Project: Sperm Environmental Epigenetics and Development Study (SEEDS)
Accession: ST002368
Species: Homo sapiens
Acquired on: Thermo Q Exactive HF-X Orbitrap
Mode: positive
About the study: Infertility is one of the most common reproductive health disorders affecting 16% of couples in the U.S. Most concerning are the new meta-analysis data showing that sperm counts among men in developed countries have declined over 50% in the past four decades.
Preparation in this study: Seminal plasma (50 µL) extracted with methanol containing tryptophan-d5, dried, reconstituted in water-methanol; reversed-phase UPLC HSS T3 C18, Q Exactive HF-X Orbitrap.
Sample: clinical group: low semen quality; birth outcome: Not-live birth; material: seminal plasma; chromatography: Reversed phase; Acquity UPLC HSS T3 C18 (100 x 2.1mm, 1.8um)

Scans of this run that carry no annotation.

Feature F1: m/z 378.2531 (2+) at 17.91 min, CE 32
79.1541;0.11
80.9477;0.12
100.7236;0.10
130.7876;0.12
298.2414;0.19
313.3790;0.11
314.1606;0.19
325.3826;0.12
328.4049;0.22
328.9048;0.14
329.4033;0.14
331.8959;0.13
332.1761;0.36
338.4146;0.14
340.4048;0.25
340.9012;0.25
341.4074;0.14
349.4079;1.00
349.9081;0.85
350.1634;0.39
350.4064;0.51
350.9072;0.14
356.4138;0.27
356.9135;0.19
357.4174;0.19
358.4130;0.25
358.9106;0.20
359.4146;0.17

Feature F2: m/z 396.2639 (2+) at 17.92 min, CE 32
57.0705;0.04
86.0965;0.14
104.1073;0.04
125.0001;0.05
159.1235;0.06
184.0735;1.00
256.0056;0.04
259.0020;0.11
264.2661;0.07
286.1461;0.04
293.1519;0.22
293.6528;0.04
294.1588;0.10
300.1625;0.07
311.2090;0.13
370.7426;0.21
371.2459;0.32
371.7453;0.53
380.2535;0.05
380.7495;0.13
387.7640;0.07
496.2469;0.07

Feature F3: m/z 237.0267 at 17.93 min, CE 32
71.0494;0.26
73.0470;0.18
76.9332;0.14
85.0639;0.09
90.9760;0.09
93.9346;0.10
94.9425;0.09
106.9439;0.54
107.0511;0.09
108.9594;1.00
120.9576;0.09
122.9735;0.12
126.9690;0.12
132.9791;0.07
148.9731;0.10
150.9884;0.12
158.9938;0.09
160.9732;0.09
161.0104;0.08
177.0046;0.08
189.0057;0.08
190.9853;0.07
191.0194;0.18
204.9991;0.13
207.0709;0.17
209.0350;0.16
222.9536;0.22
223.0634;0.91

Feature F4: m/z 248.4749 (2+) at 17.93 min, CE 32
96.9383;0.24
99.0443;0.35
115.0750;0.19
146.9746;0.47
147.9917;0.42
159.0655;0.79
186.0069;0.39
187.9862;0.22
188.0210;0.84
189.0060;0.49
203.0291;0.21
208.8782;0.19
210.0888;0.15
210.2792;0.15
216.0181;0.24
217.0068;0.21
218.4495;0.19
220.4452;0.58
227.4497;1.00
227.9523;0.42
229.4487;0.30
233.1559;0.41
234.0302;0.37
234.4596;0.23
235.0186;0.27
236.4560;0.50
236.9579;0.28
289.9175;0.31

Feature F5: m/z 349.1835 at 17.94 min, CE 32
90.9777;0.01
139.0145;0.01
140.9458;0.01
200.8787;0.05
214.8927;0.01
216.8751;0.04
218.8925;0.04
272.9823;0.06
302.9478;0.05
320.9592;0.06
349.1828;1.00

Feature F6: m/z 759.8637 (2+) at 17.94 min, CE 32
184.0737;0.82
184.1089;0.07
185.0765;0.08
291.8026;0.09
307.8028;0.07
380.7338;0.05
397.8989;0.06
405.8780;0.10
435.9239;0.10
439.9149;0.37
440.9185;0.09
453.9208;0.11
454.9272;0.05
576.5051;0.08
584.9089;0.09
585.8876;0.05
594.8951;0.05
596.8900;0.11
598.8918;1.00
599.8933;0.38
600.8871;0.13
612.8929;0.08
613.8835;0.06
700.4924;0.07
743.8741;0.05
757.8651;0.21
920.8284;0.10
921.8292;0.07

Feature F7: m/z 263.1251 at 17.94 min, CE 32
59.9580;0.08
69.9147;0.08
72.9374;0.46
84.9370;0.09
90.9482;0.15
97.0645;0.12
104.9484;0.09
134.9601;0.40
146.9728;0.09
160.9113;0.09
190.8741;0.36
191.8794;0.17
203.8822;0.09
206.8717;0.16
207.8762;0.16
208.8834;0.63
209.8896;0.10
222.8923;0.10
224.8807;0.20
236.8789;0.15
248.9125;0.11
263.1277;1.00

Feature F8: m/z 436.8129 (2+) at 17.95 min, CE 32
79.0898;0.07
86.0963;0.15
98.7197;0.06
184.0731;1.00
259.0053;0.08
293.1532;0.17
294.1613;0.07
427.3076;0.15
427.8079;0.29
447.9745;0.07
479.2267;0.08
608.3550;0.08
734.5823;0.06

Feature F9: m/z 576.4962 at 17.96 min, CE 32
57.0703;0.03
64.0514;0.02
64.0581;0.02
67.0545;0.02
81.0702;0.05
85.1007;0.02
95.0859;0.04
109.1018;0.03
302.7979;0.02
576.5001;1.00

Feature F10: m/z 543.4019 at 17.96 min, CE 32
80.9475;0.03
118.8861;0.02
219.0596;0.02
543.4024;1.00

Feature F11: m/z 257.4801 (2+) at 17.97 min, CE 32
50.7493;0.08
60.4233;0.08
65.4434;0.08
67.9356;0.12
80.9484;0.18
82.9448;0.10
93.0471;0.08
109.8844;0.09
125.0272;0.43
145.9676;0.11
146.9757;0.11
166.9481;0.17
180.9607;0.70
194.9772;0.38
196.9562;0.68
197.9583;0.14
199.8737;0.18
200.8995;0.12
202.8856;0.57
210.9712;1.00
211.9802;0.10
216.8906;0.12
217.8819;0.40
218.8797;0.44
219.8854;0.14
224.9903;0.37
227.4515;0.18

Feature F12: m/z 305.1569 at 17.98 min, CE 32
51.9403;0.07
67.9351;0.12
84.9376;0.04
102.9480;0.03
184.8628;0.02
201.8661;0.14
202.8734;0.34
203.8795;0.10
216.8906;0.06
217.8565;0.03
218.8681;0.40
219.8749;0.14
220.8839;0.51
221.8848;0.05
230.8666;0.04
232.8816;0.03
234.8988;0.09
236.8774;0.02
242.9052;0.07
276.8535;0.02
277.8543;0.03
290.9634;0.15
305.1580;1.00

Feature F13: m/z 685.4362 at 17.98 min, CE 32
116.9079;0.01
159.0343;0.01
184.0732;0.07
302.7910;0.01
317.2074;0.02
519.9391;0.01
685.4335;1.00

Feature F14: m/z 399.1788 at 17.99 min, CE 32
80.9468;0.02
105.0330;0.01
142.9388;0.14
196.0744;0.01
217.0327;0.01
302.7946;0.02
319.2220;0.02
399.1772;1.00

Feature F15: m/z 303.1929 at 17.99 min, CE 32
65.9411;0.13
67.9351;0.16
80.9482;0.18
185.8797;0.12
198.8798;0.10
199.8735;0.28
200.8773;0.54
201.8871;0.17
214.8793;0.13
216.8724;0.62
217.8819;0.28
218.8897;0.92
226.8784;0.17
230.8767;0.14
232.8927;0.33
240.9113;0.13
244.8904;0.64
245.8883;0.14
256.8911;0.28
257.8415;0.27
260.8859;0.20
271.0409;0.14
271.1558;0.15
274.8582;0.12
274.9049;1.00
275.8452;0.36
275.9097;0.12
288.9712;0.20

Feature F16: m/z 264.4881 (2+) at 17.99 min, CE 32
57.9352;0.08
74.9378;0.09
80.9474;0.06
96.9376;0.10
128.9648;0.09
135.9718;0.05
146.9750;0.21
206.8689;0.07
208.8840;0.09
209.8795;0.07
210.8804;0.10
218.4490;0.08
220.4437;0.25
224.8768;0.05
226.9557;0.06
227.4516;1.00
227.9518;0.36
229.4486;0.13
229.9523;0.06
234.4597;0.44
234.9599;0.15
236.4562;0.43
236.9546;0.16
241.8609;0.06
243.4640;0.18
243.9651;0.06
271.9077;0.06
289.9195;0.15

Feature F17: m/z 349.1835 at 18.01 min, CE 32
80.9488;0.01
82.9444;0.01
114.8960;0.01
139.0159;0.02
200.8784;0.05
201.8902;0.01
215.0208;0.01
215.8608;0.01
216.8735;0.04
218.8916;0.04
272.9824;0.07
284.9337;0.01
302.9471;0.05
320.9606;0.07
349.1831;1.00

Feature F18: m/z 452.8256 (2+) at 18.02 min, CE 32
86.0965;0.11
104.1074;0.04
124.9998;0.05
184.0735;1.00
187.0367;0.05
259.0024;0.11
264.2682;0.08
286.1439;0.04
293.1506;0.16
293.6538;0.05
294.1595;0.13
295.1601;0.04
300.1577;0.04
426.7993;0.07
427.3102;0.23
427.8092;0.51
428.3087;0.24
436.8087;0.18
437.3143;0.07
443.8184;0.08
455.9305;0.04
608.3666;0.08

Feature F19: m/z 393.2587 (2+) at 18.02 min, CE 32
80.9484;0.12
86.0965;0.21
90.0274;0.11
134.5096;0.09
167.1081;0.09
178.9016;0.12
184.0736;1.00
240.7526;0.09
266.9820;0.11
349.4052;0.22
383.7533;0.25
384.2626;0.12
384.7511;0.59
610.5879;0.11
751.9841;0.10

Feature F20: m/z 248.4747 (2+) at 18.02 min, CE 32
80.9480;0.11
96.9379;0.16
99.0442;0.22
115.0749;0.12
128.9649;0.14
146.9748;0.25
147.9904;0.28
159.0661;0.67
170.9959;0.10
175.9855;0.12
178.1947;0.10
186.0062;0.18
188.0220;0.56
189.0069;0.27
193.9974;0.13
203.0262;0.12
216.0210;0.12
217.0122;0.10
220.0355;0.12
220.4456;0.21
227.4520;1.00
227.9537;0.26
233.1523;0.27
234.0304;0.30
235.0213;0.13
236.4599;0.25
236.9580;0.21
289.9195;0.24

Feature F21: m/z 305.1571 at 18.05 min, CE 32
51.9403;0.07
67.9350;0.13
84.9375;0.04
102.9482;0.03
201.8654;0.15
202.8733;0.36
203.8801;0.12
216.8901;0.07
217.8584;0.04
218.8680;0.44
219.8743;0.15
220.8839;0.58
221.8838;0.05
230.8662;0.04
232.8834;0.04
234.8988;0.08
242.9055;0.07
276.8523;0.03
277.8504;0.03
290.9624;0.18
305.1580;1.00

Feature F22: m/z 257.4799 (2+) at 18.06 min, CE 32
67.9351;0.11
80.9477;0.16
125.0260;0.36
138.9056;0.08
145.9663;0.10
146.9743;0.11
166.9455;0.13
180.9622;0.75
182.9391;0.10
194.9778;0.34
196.9574;0.73
197.9587;0.10
199.8732;0.18
201.8638;0.09
202.8870;0.41
203.8825;0.15
210.9718;1.00
211.9804;0.10
214.9712;0.12
216.8803;0.12
217.8816;0.42
218.8797;0.46
219.8801;0.17
220.4547;0.09
224.9881;0.25
227.4519;0.15
228.9853;0.09
242.9968;0.14

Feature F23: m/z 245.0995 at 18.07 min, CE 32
51.9404;0.05
62.0599;0.06
84.9372;0.10
86.0957;0.06
102.9477;0.09
105.0339;0.23
106.0363;0.08
151.9220;0.13
152.9279;0.05
178.9022;0.12
184.9515;0.23
198.9700;0.45
201.0246;0.11
202.8727;0.17
203.8798;0.20
208.9573;0.06
212.9854;0.09
213.1081;0.10
216.9836;0.13
217.8607;0.08
218.8683;0.38
219.8721;0.08
220.8839;0.30
226.9649;0.11
230.9969;0.09
231.0363;0.10
234.8998;0.06
245.0978;1.00

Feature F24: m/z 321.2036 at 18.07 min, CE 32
70.9422;0.10
72.9373;0.12
82.9434;0.08
84.9378;0.13
144.9956;0.08
163.0074;0.14
175.0067;0.08
188.8779;0.29
200.8887;0.10
202.8825;0.15
203.8710;0.12
204.8723;0.54
205.8801;0.14
206.8891;0.62
218.8848;0.17
220.8700;0.21
221.8822;0.20
222.8827;0.58
223.8884;0.08
232.8655;0.11
234.8887;0.08
250.8777;0.08
288.9294;0.09
289.1809;0.11
292.9516;0.09
306.9408;0.66
307.9406;0.10
321.2025;1.00

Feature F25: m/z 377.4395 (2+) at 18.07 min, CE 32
202.8740;0.09
218.8686;0.09
260.9320;0.11
278.9414;0.16
290.9631;0.08
296.9525;0.18
297.2396;1.00
298.9452;0.08
302.7552;0.06
302.8229;0.06
310.9679;0.08
312.3682;0.09
316.9612;0.13
321.3775;0.12
328.4050;0.11
330.9700;0.06
331.9011;0.08
337.4102;0.14
340.4029;0.28
340.9039;0.10
346.9222;0.07
348.9147;0.09
349.4082;0.70
349.9080;0.39
350.1694;0.07
356.4166;0.17
358.4131;0.21
358.9134;0.16

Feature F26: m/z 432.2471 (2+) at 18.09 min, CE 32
71.0735;0.04
86.0965;0.44
124.9999;0.16
140.9848;0.06
155.9619;0.11
163.0158;0.18
168.9715;0.05
181.0258;0.05
184.0734;0.46
189.0079;0.06
190.0057;0.06
386.1677;0.09
419.2525;0.13
478.3296;1.00
479.3333;0.20
550.3302;0.06

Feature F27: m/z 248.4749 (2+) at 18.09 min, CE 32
57.0696;0.12
76.6639;0.11
85.0640;0.12
96.9377;0.19
99.0447;0.17
100.9319;0.17
115.0762;0.26
146.9753;0.26
147.9906;0.32
159.0653;0.71
162.0046;0.13
186.0057;0.35
188.0235;0.69
189.0079;0.29
202.0329;0.20
207.8805;0.15
216.0184;0.15
217.0089;0.17
220.4436;0.37
220.9458;0.25
227.4513;1.00
227.9524;0.38
229.4502;0.24
233.1540;0.29
234.0281;0.42
235.0147;0.15
236.4568;0.45
289.9182;0.28

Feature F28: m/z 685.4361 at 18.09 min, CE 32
77.9156;0.01
184.0737;0.04
259.7265;0.01
302.7989;0.01
654.7064;0.01
660.4912;0.01
685.4346;1.00

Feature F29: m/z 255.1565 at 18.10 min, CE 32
59.9306;0.06
76.9328;0.19
80.9479;0.13
87.0806;0.37
180.9270;0.05
181.1217;0.06
183.9106;0.05
186.9371;0.07
194.9986;0.05
195.0993;0.05
196.9560;0.09
200.8990;0.05
200.9529;0.05
212.8799;0.23
216.8914;0.11
223.0950;0.15
227.0246;0.06
230.8919;0.09
241.0374;0.15
241.9874;0.06
255.1570;1.00

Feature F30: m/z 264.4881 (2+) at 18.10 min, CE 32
57.9352;0.07
74.9380;0.09
96.9378;0.11
128.9647;0.08
135.9707;0.07
146.9745;0.22
203.8816;0.05
208.8837;0.06
209.8792;0.08
210.8818;0.08
218.4482;0.07
218.8671;0.05
218.9534;0.05
220.4436;0.25
220.9463;0.09
227.4514;1.00
227.9520;0.33
229.4478;0.11
229.9523;0.05
234.4597;0.47
234.9598;0.19
236.4570;0.45
236.9551;0.15
241.8603;0.05
243.4645;0.15
243.9662;0.06
271.9067;0.06
289.9180;0.14
